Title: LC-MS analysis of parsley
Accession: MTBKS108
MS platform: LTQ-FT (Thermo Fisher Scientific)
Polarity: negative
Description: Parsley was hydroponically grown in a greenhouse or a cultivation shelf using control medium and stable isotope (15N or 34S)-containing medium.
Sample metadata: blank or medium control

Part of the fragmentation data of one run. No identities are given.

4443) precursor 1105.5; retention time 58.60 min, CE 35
743.7 26
976.0 95
994.6 8
1075.8 24
1086.1 47
1088.5 100
1105.3 42

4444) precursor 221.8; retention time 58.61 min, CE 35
166.2 6
177.2 6
177.9 5
203.9 100
205.1 15
221.9 7

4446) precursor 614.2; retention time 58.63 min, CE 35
315.9 10
337.9 19
414.5 5
462.6 12
521.6 22
528.9 11
542.4 17
554.2 11
568.0 13
578.2 68
582.2 22
593.7 26
595.8 33
596.6 100
604.9 31

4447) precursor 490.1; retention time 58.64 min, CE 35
454.3 100

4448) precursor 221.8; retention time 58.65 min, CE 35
177.1 6
177.9 8
203.8 100
205.3 6
221.9 12

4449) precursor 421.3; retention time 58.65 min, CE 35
145.1 16
213.2 32
243.4 5
275.1 6
323.4 12
325.4 12
326.1 14
335.2 9
339.2 39
342.1 5
349.3 7
353.5 10
357.3 98
374.6 34
375.4 100
376.9 16
377.8 18
384.1 22
385.0 42
386.2 18
393.3 6
401.3 18
402.1 7
403.3 18
404.0 10

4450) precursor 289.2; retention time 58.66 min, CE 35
271.2 100

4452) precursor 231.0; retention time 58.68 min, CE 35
69.0 11
123.1 5
136.8 5
151.1 13
166.8 8
168.4 6
181.0 20
184.3 13
185.0 100
187.1 33
191.0 8
194.7 7
202.8 7
211.0 5
213.0 61
231.1 41

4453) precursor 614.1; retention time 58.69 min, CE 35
231.0 32
326.1 25
337.1 42
373.1 19
422.6 21
459.6 41
512.1 24
517.0 58
521.2 83
529.8 57
533.5 52
560.9 6
567.7 71
570.8 57
586.8 7
593.5 9
596.2 100
596.9 25
613.8 23

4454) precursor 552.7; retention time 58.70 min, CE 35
178.2 9
203.0 9
203.9 26
204.8 23
219.9 6
222.0 43
329.0 9
347.4 7
365.2 13
456.3 100
457.2 14
468.3 6
468.9 24
477.8 14
478.7 13
485.0 4
490.5 5
491.8 14
494.9 48
506.4 51
507.2 34
508.7 15
510.0 25
515.2 10
516.3 11
517.2 4
525.5 9
531.0 18
534.4 6
535.1 17
536.7 6
544.1 32

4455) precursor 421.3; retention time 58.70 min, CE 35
255.0 5
264.0 8
291.0 4
301.0 7
307.1 7
325.4 14
338.7 9
341.2 12
343.3 12
347.0 8
349.1 13
353.0 5
357.4 66
373.4 4
375.2 100
378.0 9
385.5 5
386.2 17
395.7 5
403.2 29
404.1 5

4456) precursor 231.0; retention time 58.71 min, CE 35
188.0 100
213.0 9

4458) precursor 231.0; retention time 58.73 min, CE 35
68.9 10
92.8 20
151.2 10
171.3 22
180.9 41
184.9 87
186.8 39
194.7 7
202.7 14
211.3 9
212.2 6
213.1 100
216.1 7
231.1 34

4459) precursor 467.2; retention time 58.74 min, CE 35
215.0 5
221.4 4
235.0 5
321.1 14
325.5 5
370.7 17
375.4 9
382.2 11
387.3 6
399.4 5
405.7 5
407.8 10
420.7 56
421.3 64
422.9 27
424.5 5
428.9 9
431.3 24
432.3 6
440.1 7
444.3 5
445.6 13
447.1 8
449.2 100
450.1 11
451.7 4

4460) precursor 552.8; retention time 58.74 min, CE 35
202.0 8
203.9 11
205.0 10
221.9 70
399.1 12
450.7 7
455.5 21
456.3 100
457.2 9
479.9 6
488.4 6
497.8 5
503.4 5
506.2 17
508.1 19
509.0 23
516.2 53
533.7 24
534.9 46
537.7 12
543.4 10
549.1 4

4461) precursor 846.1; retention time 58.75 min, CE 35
535.8 23
622.7 58
645.6 39
755.0 32
777.7 23
785.9 77
799.9 20
801.8 100
803.9 64
809.8 17
810.4 37
817.7 25
828.1 41
836.2 8

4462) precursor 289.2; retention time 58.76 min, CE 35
271.2 100

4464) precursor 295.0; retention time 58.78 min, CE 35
231.0 100

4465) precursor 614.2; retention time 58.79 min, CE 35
250.3 10
337.1 15
474.1 54
497.4 15
553.8 29
557.2 28
567.7 40
593.8 12
595.9 100
596.8 33
605.9 53

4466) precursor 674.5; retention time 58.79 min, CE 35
325.1 18
414.6 29
501.2 48
514.2 7
538.1 18
562.5 23
578.2 10
579.2 10
589.2 71
628.2 16
630.2 26
647.1 17
655.7 100
656.6 63
657.5 42

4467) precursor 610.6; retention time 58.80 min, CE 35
302.3 44
428.1 12
460.5 17
480.1 9
497.2 13
498.4 8
513.7 16
514.4 9
516.9 32
523.2 40
542.8 27
546.4 8
549.1 5
564.1 9
565.6 14
566.4 79
580.4 45
583.8 17
591.2 29
592.0 23
592.8 100
593.6 28
595.1 33
604.1 9

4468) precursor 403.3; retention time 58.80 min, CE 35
145.0 7
213.2 4
229.0 5
247.4 10
288.9 6
292.8 5
301.4 7
303.5 11
305.0 5
307.0 20
315.0 6
323.5 5
325.0 6
329.2 8
335.1 11
339.5 35
357.0 100
358.5 7
359.2 9
365.2 5
368.0 12
385.2 54
393.6 16

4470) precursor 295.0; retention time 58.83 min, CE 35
231.0 100

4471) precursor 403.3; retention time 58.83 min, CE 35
242.5 4
247.3 6
273.2 8
275.0 5
279.3 4
289.2 6
303.3 4
307.1 23
312.1 9
323.4 5
339.4 52
341.3 6
343.3 4
357.2 100
359.1 33
360.1 8
364.8 5
367.2 5
370.3 8
374.1 5
385.1 47
394.8 10
400.9 5
403.0 7

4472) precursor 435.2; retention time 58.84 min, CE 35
176.8 10
213.0 28
219.1 5
243.2 7
259.2 12
263.4 11
271.1 8
277.4 12
288.9 11
303.0 4
309.2 6
311.0 5
320.7 9
339.0 10
353.3 14
355.3 10
357.2 5
364.1 8
366.5 11
371.3 21
389.1 100
391.0 19
393.4 17
397.1 6
397.8 13
399.5 17
400.3 8
403.1 4
406.9 15
408.3 7
409.0 9
416.8 50
418.0 22
435.0 10

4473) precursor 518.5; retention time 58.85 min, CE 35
172.2 7
223.2 8
223.9 9
232.8 6
253.2 8
305.1 14
317.0 18
334.3 8
383.9 13
397.6 10
428.3 15
446.3 29
455.3 30
456.2 20
458.6 10
462.2 8
471.7 23
473.3 6
479.9 14
482.1 100
483.2 62
497.8 12
498.8 24
499.9 18
500.6 25
501.3 25
504.0 6
507.7 5

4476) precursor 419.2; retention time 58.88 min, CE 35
145.0 5
258.9 7
305.2 8
337.4 8
348.2 8
355.4 46
357.3 6
373.2 100
374.8 7
384.2 15
401.1 21
403.2 5

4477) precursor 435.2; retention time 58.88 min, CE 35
191.1 4
289.3 5
310.9 6
321.3 14
322.2 5
339.0 6
341.3 4
353.2 34
360.9 19
366.6 12
371.2 10
386.6 9
387.9 6
389.2 100
391.2 13
398.5 6
399.3 13
400.1 60
417.6 32
425.6 8

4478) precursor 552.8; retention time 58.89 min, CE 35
204.0 25
205.1 18
217.3 6
221.9 100
224.1 8
273.0 9
278.2 5
335.2 10
362.3 15
407.1 8
413.4 8
436.4 13
456.3 68
465.1 16
493.4 4
495.1 8
506.7 78
507.5 39
509.2 28
514.2 55
515.2 20
516.2 11
525.4 27
532.1 19
534.2 12
535.3 39
538.8 12
543.5 8
544.1 13

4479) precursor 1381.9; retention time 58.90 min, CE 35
1364.0 100
1379.9 86

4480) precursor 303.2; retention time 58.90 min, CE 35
267.2 7
285.2 100

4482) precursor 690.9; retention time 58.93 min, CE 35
516.2 20
611.2 33
612.5 20
625.8 21
633.4 10
644.2 48
644.9 48
646.8 59
655.1 24
672.8 100

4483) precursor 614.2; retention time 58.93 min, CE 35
444.9 42
451.3 10
479.0 58
489.1 55
499.5 16
523.2 41
527.1 32
529.9 58
551.3 26
552.9 40
568.1 100
570.1 14
571.5 20
595.4 56
596.5 96
613.8 79

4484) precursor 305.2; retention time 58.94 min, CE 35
227.2 12
243.2 14
269.2 6
287.2 100

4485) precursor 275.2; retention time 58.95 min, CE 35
257.2 100

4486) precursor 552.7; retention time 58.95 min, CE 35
203.9 45
220.0 10
221.8 64
271.4 9
293.9 7
297.1 11
352.8 7
392.3 9
401.4 9
416.4 5
454.1 5
456.4 100
472.2 17
486.1 6
492.3 17
506.5 47
507.6 49
508.7 10
510.1 18
512.9 13
514.2 36
516.1 21
519.4 9
524.7 9
533.2 20
534.9 76
535.9 17
542.6 6

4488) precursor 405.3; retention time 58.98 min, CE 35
341.5 14
359.2 100
369.9 9
387.1 10
387.9 6

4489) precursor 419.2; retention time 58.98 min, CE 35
355.3 43
357.7 5
373.3 100
375.2 7
384.1 10
400.8 17
401.5 5

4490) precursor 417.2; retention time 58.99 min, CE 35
162.9 10
254.2 6
259.3 11
260.9 4
277.5 6
319.4 10
333.1 5
335.5 9
345.2 11
348.8 14
353.3 100
354.5 16
363.4 5
371.1 76
372.0 4
373.2 8
373.9 5
374.8 6
379.3 6
381.2 17
388.3 5
399.1 26
400.1 7
409.2 7

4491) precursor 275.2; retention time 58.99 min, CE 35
257.3 100
259.3 5
